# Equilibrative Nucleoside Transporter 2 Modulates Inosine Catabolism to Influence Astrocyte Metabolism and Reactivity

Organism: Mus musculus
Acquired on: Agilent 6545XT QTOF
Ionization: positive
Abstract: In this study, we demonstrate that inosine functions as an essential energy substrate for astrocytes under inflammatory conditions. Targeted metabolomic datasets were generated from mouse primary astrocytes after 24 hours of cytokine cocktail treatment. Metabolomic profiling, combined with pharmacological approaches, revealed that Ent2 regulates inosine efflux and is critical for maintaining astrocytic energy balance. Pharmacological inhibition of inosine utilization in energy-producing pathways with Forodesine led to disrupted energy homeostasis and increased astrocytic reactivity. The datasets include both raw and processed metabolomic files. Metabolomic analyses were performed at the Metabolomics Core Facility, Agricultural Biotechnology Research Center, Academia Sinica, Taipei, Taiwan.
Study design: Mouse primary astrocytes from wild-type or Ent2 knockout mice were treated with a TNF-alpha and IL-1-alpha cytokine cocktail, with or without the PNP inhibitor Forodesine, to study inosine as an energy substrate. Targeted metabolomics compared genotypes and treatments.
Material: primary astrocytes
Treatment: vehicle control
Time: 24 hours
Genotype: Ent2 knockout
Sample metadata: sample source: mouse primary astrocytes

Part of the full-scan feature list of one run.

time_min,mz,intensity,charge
4.52,296.116,1.0e3,-
4.52,207.997,9.3e2,-
4.52,241.130,8.7e2,-
4.52,414.988,7.8e2,-
4.52,57.034,4.6e2,-
4.52,653.925,4.4e2,-
4.52,484.891,4.3e2,-
4.52,192.025,3.9e2,-
4.52,675.906,3.3e2,-
4.52,95.086,3.2e2,-
4.53,430.962,1.3e3,-
4.53,468.918,9.2e2,-
4.53,229.979,7.8e2,-
4.53,452.944,5.7e2,-
4.53,263.926,5.4e2,-
4.53,637.951,4.5e2,-
4.53,113.023,4.5e2,-
4.54,247.952,3.5e2,-
4.55,82.998,2.8e2,-
4.56,81.070,3.6e2,-
4.56,186.197,2.6e2,-
4.57,298.813,5.6e2,-
4.57,338.805,3.8e2,-
4.57,162.899,3.6e2,-
4.58,178.873,1.1e3,-
4.58,282.839,4.9e2,-
4.58,125.071,3.9e2,-
4.59,144.927,6.8e2,-
4.59,82.065,6.8e2,-
4.60,91.054,3.5e2,-
4.62,347.084,9.4e2,-
4.62,209.956,9.2e2,-
4.62,215.964,9.1e2,-
4.62,74.024,6.5e2,-
4.62,402.930,6.4e2,-
4.62,193.982,4.6e2,-
4.62,165.054,4.1e2,-
4.63,88.039,7.5e2,-
4.63,440.887,4.8e2,-
4.63,386.957,4.5e2,-
4.63,424.913,4.0e2,-
4.63,418.904,4.0e2,-
4.64,100.075,3.5e2,-
4.67,83.060,1.1e3,-
4.69,116.071,1.4e3,-
4.69,181.109,1.2e3,-
4.69,245.113,7.7e2,-
4.69,95.060,6.4e2,-
4.69,198.087,6.1e2,-
4.69,162.076,5.3e2,-
4.69,463.316,3.2e2,-
4.69,437.302,3.0e2,-
4.69,210.086,9.0e2,-
4.69,55.018,2.8e2,-
4.71,56.049,3.3e2,-
4.73,125.071,3.9e2,-
4.74,314.786,3.1e2,-
4.74,121.101,2.7e2,-
4.74,354.778,6.3e2,-
4.75,156.102,1.2e3,-
4.75,178.873,1.2e3,-
4.77,99.044,4.5e2,-
4.78,249.108,8.1e2,-
4.78,120.065,6.0e2,-
4.78,102.055,3.7e2,-
4.79,128.126,4.9e2,-
4.79,436.724,4.3e2,-
4.79,103.955,4.8e2,-
4.81,308.091,7.8e2,-
4.81,225.131,6.0e2,-
4.81,179.049,2.5e2,-
4.82,346.047,8.8e2,-
4.82,81.913,5.3e2,-
4.83,463.958,4.3e2,-
4.83,109.101,3.1e2,-
4.83,123.055,2.5e2,-
4.85,100.112,5.9e2,-
4.85,202.179,4.4e2,-
4.86,196.856,3.8e2,-
4.87,70.066,7.1e2,-
4.87,75.092,4.7e2,-
4.89,213.207,2.5e2,-
4.89,95.060,3.1e2,-
4.90,130.159,4.1e2,-
4.91,282.839,6.3e2,-
4.91,153.138,4.5e2,-
4.92,338.805,5.8e2,-
4.93,560.077,4.0e2,-
4.94,144.927,8.6e2,-
4.94,471.102,7.9e2,-
4.94,404.776,4.4e2,-
4.94,198.197,1.3e3,-
4.94,110.096,9.7e2,-
4.95,322.831,4.0e2,-
4.95,266.865,2.9e2,-
4.96,162.899,5.5e2,-
4.96,420.750,5.4e2,-
4.98,246.181,4.7e2,-
4.98,82.998,4.5e2,-
4.99,298.813,7.1e2,-
4.99,125.107,1.1e3,-
4.99,143.154,3.9e2,-
5.00,386.025,8.5e2,-
5.00,468.093,8.4e2,-
5.00,370.051,6.0e2,-
5.00,408.008,5.6e2,-
5.00,423.981,4.4e2,-
5.01,426.047,1.0e3,-
5.02,159.168,9.2e2,-
5.02,515.154,5.5e2,-
5.02,77.038,4.6e2,-
5.03,99.081,1.0e3,-
5.03,119.035,5.0e2,-
5.04,95.060,3.0e2,-
5.05,96.080,6.7e2,-
5.05,186.197,2.6e2,-
5.07,261.174,1.2e3,-
5.07,705.980,5.5e2,-
5.07,122.097,3.7e2,-
5.07,139.051,3.0e2,-
5.08,630.068,1.4e3,-
5.08,668.024,1.2e3,-
5.08,683.998,1.0e3,-
5.08,169.085,4.7e2,-
5.08,437.302,4.4e2,-
5.08,227.186,3.6e2,-
5.09,186.075,7.3e2,-
5.09,138.055,6.2e2,-
5.09,139.075,3.7e2,-
5.09,127.075,3.4e2,-
5.09,442.965,2.7e2,-
5.09,322.259,9.2e2,-
5.09,144.065,4.0e2,-
5.09,78.985,4.0e2,-
5.09,446.135,3.5e2,-
5.10,258.110,1.0e3,-
5.10,86.060,6.6e2,-
5.10,333.195,6.0e2,-
5.10,196.868,5.8e2,-
5.10,320.218,3.8e2,-
5.11,123.055,7.1e2,-
5.11,122.081,4.6e2,-
5.11,111.079,4.5e2,-
5.11,399.347,3.2e2,-
5.12,212.841,7.3e2,-
5.12,686.096,4.8e2,-
5.12,345.130,3.3e2,-
5.13,702.069,7.2e2,-
5.13,79.054,4.3e2,-
5.13,153.091,3.0e2,-
5.14,463.317,4.3e2,-
5.15,58.065,1.0e3,-
5.15,162.899,4.3e2,-
5.16,282.839,5.0e2,-
5.16,142.142,4.8e2,-
5.17,228.226,1.1e3,-
5.17,109.076,3.6e2,-
5.18,99.099,5.5e2,-
5.18,298.813,5.4e2,-
5.18,201.102,4.2e2,-
5.18,354.779,3.0e2,-
5.18,322.831,3.0e2,-
5.19,144.927,8.4e2,-
5.19,204.226,4.4e2,-
5.19,338.805,4.2e2,-
5.19,94.930,4.3e2,-
5.20,138.066,5.7e2,-
5.20,156.149,4.2e2,-
5.22,325.042,6.1e2,-
5.23,511.095,1.3e3,-
5.23,196.877,5.2e2,-
5.24,700.148,1.1e3,-
5.24,490.225,6.5e2,-
5.24,348.070,5.5e2,-
5.24,498.988,3.0e2,-
5.24,634.113,1.4e3,-
5.24,194.033,1.3e3,-
5.24,234.024,1.1e3,-
5.24,672.068,8.3e2,-
5.24,184.073,8.2e2,-
5.24,98.000,7.8e2,-
5.24,656.094,7.3e2,-
5.24,115.076,4.1e2,-
5.24,253.970,4.0e2,-
5.24,465.230,3.3e2,-
5.25,564.081,9.3e2,-
5.25,269.944,6.8e2,-
5.25,548.107,5.5e2,-
5.25,87.055,4.9e2,-
5.25,694.050,4.2e2,-
5.26,446.134,4.8e2,-
5.26,429.239,4.4e2,-
5.26,91.055,4.0e2,-
5.27,375.098,9.9e2,-
5.27,82.914,4.5e2,-
5.27,170.033,4.0e2,-
5.27,174.896,3.9e2,-
5.28,212.851,5.9e2,-
5.29,109.101,4.0e2,-
5.29,172.181,5.7e2,-
5.29,178.873,4.5e2,-
5.29,94.930,4.4e2,-
5.29,109.064,3.6e2,-
5.29,125.071,3.3e2,-
5.29,213.208,2.7e2,-
5.30,139.051,3.9e2,-
5.32,447.067,1.3e3,-
5.32,298.096,8.7e2,-
5.32,405.008,7.6e2,-
5.32,346.041,6.7e2,-
5.32,102.056,4.6e2,-
5.32,56.050,2.7e2,-
5.33,112.051,1.4e3,-
5.33,362.015,5.8e2,-
5.33,78.984,4.1e2,-
5.33,75.092,3.9e2,-
5.34,349.054,1.3e3,-
5.34,97.028,1.2e3,-
5.34,408.991,1.2e3,-
5.34,446.947,6.8e2,-
5.34,697.099,4.5e2,-
5.34,424.965,1.2e3,-
5.34,113.115,6.7e2,-
5.34,430.973,4.0e2,-
5.34,462.921,4.0e2,-
5.34,109.076,3.8e2,-
5.34,142.142,3.6e2,-
5.34,393.017,3.4e2,-
5.35,99.044,5.3e2,-
5.36,144.927,5.3e2,-
5.36,101.060,4.2e2,-
5.37,55.054,5.1e2,-
5.39,196.877,8.3e2,-
5.39,212.851,7.4e2,-
5.39,130.159,4.1e2,-
5.39,104.071,4.0e2,-
5.39,79.054,2.8e2,-
5.40,84.045,6.3e2,-
5.40,201.102,6.1e2,-
5.40,59.060,5.2e2,-
5.40,111.080,4.8e2,-
5.40,103.086,3.0e2,-
5.41,294.854,7.1e2,-
5.41,156.042,6.2e2,-
5.41,278.880,4.4e2,-
5.41,103.955,4.4e2,-
5.41,250.987,3.9e2,-
5.42,142.947,5.3e2,-
5.44,158.922,7.1e2,-
5.44,454.815,4.0e2,-
5.44,302.922,3.0e2,-
5.45,280.963,5.7e2,-
5.45,416.859,3.9e2,-
5.48,450.017,1.2e3,-
5.48,348.070,9.1e2,-
5.48,512.039,5.2e2,-
5.50,278.880,3.9e2,-
5.50,324.058,3.8e2,-
5.51,121.064,2.8e2,-
5.52,251.982,3.7e2,-
5.54,149.024,8.2e2,-
5.54,139.075,3.2e2,-
5.54,223.977,8.9e2,-
5.55,299.940,3.5e2,-
5.56,164.008,1.4e3,-
5.56,321.000,8.5e2,-
5.56,424.064,5.2e2,-
5.56,532.185,4.8e2,-
5.56,342.982,3.6e2,-
5.56,276.155,2.9e2,-
5.57,305.027,1.2e3,-
5.57,462.019,3.6e2,-
5.57,446.045,3.2e2,-
5.57,125.000,3.0e2,-
5.57,358.956,3.0e2,-
5.58,165.054,4.5e2,-
5.59,201.963,1.1e3,-
5.59,93.070,6.7e2,-
5.59,120.966,5.6e2,-
5.59,185.990,4.0e2,-
5.59,123.055,3.7e2,-
5.59,217.938,8.7e2,-
5.59,399.347,4.7e2,-
5.59,121.101,4.6e2,-
5.61,109.065,3.8e2,-
5.61,337.896,3.2e2,-
5.62,135.044,3.0e2,-
5.62,121.064,2.8e2,-
5.63,152.057,5.0e2,-
5.63,138.066,4.2e2,-
5.63,127.075,4.1e2,-
5.63,139.075,2.9e2,-
5.64,98.976,6.5e2,-
5.64,142.947,3.1e2,-
5.64,111.081,5.3e2,-
5.64,294.853,4.6e2,-
5.64,202.179,3.8e2,-
5.64,137.096,3.3e2,-
5.65,84.045,9.0e2,-
5.65,81.070,6.1e2,-
5.65,115.076,5.7e2,-
5.65,130.050,4.9e2,-
5.65,278.879,3.9e2,-
5.65,79.054,3.6e2,-
5.65,96.080,3.0e2,-
5.66,766.121,8.0e2,-
5.66,95.086,6.3e2,-
5.66,750.148,5.9e2,-
5.66,201.102,5.4e2,-
5.66,78.985,5.1e2,-
5.66,346.126,4.9e2,-
5.66,364.587,4.4e2,-
5.66,101.060,4.4e2,-
5.66,291.129,4.3e2,-
5.66,132.076,3.8e2,-
5.67,113.060,5.4e2,-
5.67,91.054,4.6e2,-
5.67,104.071,4.3e2,-
5.67,158.922,4.2e2,-
5.67,100.075,2.8e2,-
5.67,103.086,2.8e2,-
5.68,427.094,8.2e2,-
5.68,109.101,4.8e2,-
5.68,167.107,4.5e2,-
5.68,77.038,4.3e2,-
5.69,174.896,8.1e2,-
5.69,86.060,4.3e2,-
5.69,169.085,3.6e2,-
5.69,748.296,4.5e2,-
5.69,97.028,4.2e2,-
5.69,212.851,3.7e2,-
5.69,153.091,3.1e2,-
5.69,136.931,3.0e2,-
5.70,405.008,6.4e2,-
5.70,196.877,4.7e2,-
5.71,396.199,1.2e3,-
5.71,82.065,3.1e2,-
5.72,366.053,1.1e3,-
5.72,342.017,8.7e2,-
5.72,244.039,6.5e2,-
5.72,287.089,5.8e2,-
5.74,326.013,5.0e2,-
5.75,389.120,1.4e3,-
5.75,405.095,1.1e3,-
5.75,451.141,8.9e2,-
5.75,304.097,7.6e2,-
5.75,56.049,6.4e2,-
5.75,162.955,4.9e2,-
5.75,102.091,4.5e2,-
5.76,469.151,4.9e2,-
5.77,341.987,1.0e3,-
5.77,158.951,3.8e2,-
5.78,357.961,6.3e2,-
5.79,340.028,1.4e3,-
5.81,115.123,4.2e2,-
5.82,290.145,4.7e2,-
5.83,205.154,1.3e3,-
5.83,726.150,6.2e2,-
5.83,110.096,3.3e2,-
5.84,338.076,1.4e3,-
5.84,72.081,1.0e3,-
5.84,146.165,4.5e2,-
5.84,212.851,3.6e2,-
5.84,215.223,1.2e3,-
5.84,196.877,6.0e2,-
5.84,180.904,4.5e2,-
5.84,112.112,4.0e2,-
5.85,743.085,9.1e2,3
5.85,116.071,5.3e2,-
5.85,103.955,4.0e2,-
5.85,104.071,3.3e2,-
5.85,103.086,3.0e2,-
5.85,109.076,2.8e2,-
5.86,59.060,4.9e2,-
5.86,122.081,2.8e2,-
5.88,136.931,2.3e2,-
5.88,547.957,4.5e2,-
5.88,100.075,3.5e2,-
5.88,691.067,3.4e2,-
5.89,360.032,9.5e2,-
5.89,322.076,6.3e2,-
5.89,153.091,4.3e2,-
5.89,344.058,4.2e2,-
5.89,128.070,3.0e2,-
5.90,1014.995,1.2e3,1
5.90,1036.975,4.6e2,-
5.90,627.947,3.6e2,-
5.91,82.998,5.8e2,-
5.91,1052.949,5.3e2,-
5.92,551.963,5.8e2,-
5.92,109.101,5.5e2,-
5.92,182.081,5.4e2,-
5.93,583.912,7.7e2,-
5.93,510.006,6.9e2,-
5.93,605.893,3.5e2,-
5.93,567.938,1.4e3,-
5.94,121.101,4.9e2,-
5.95,258.110,1.4e3,-
5.95,337.142,3.3e2,-
5.95,665.911,2.4e2,-
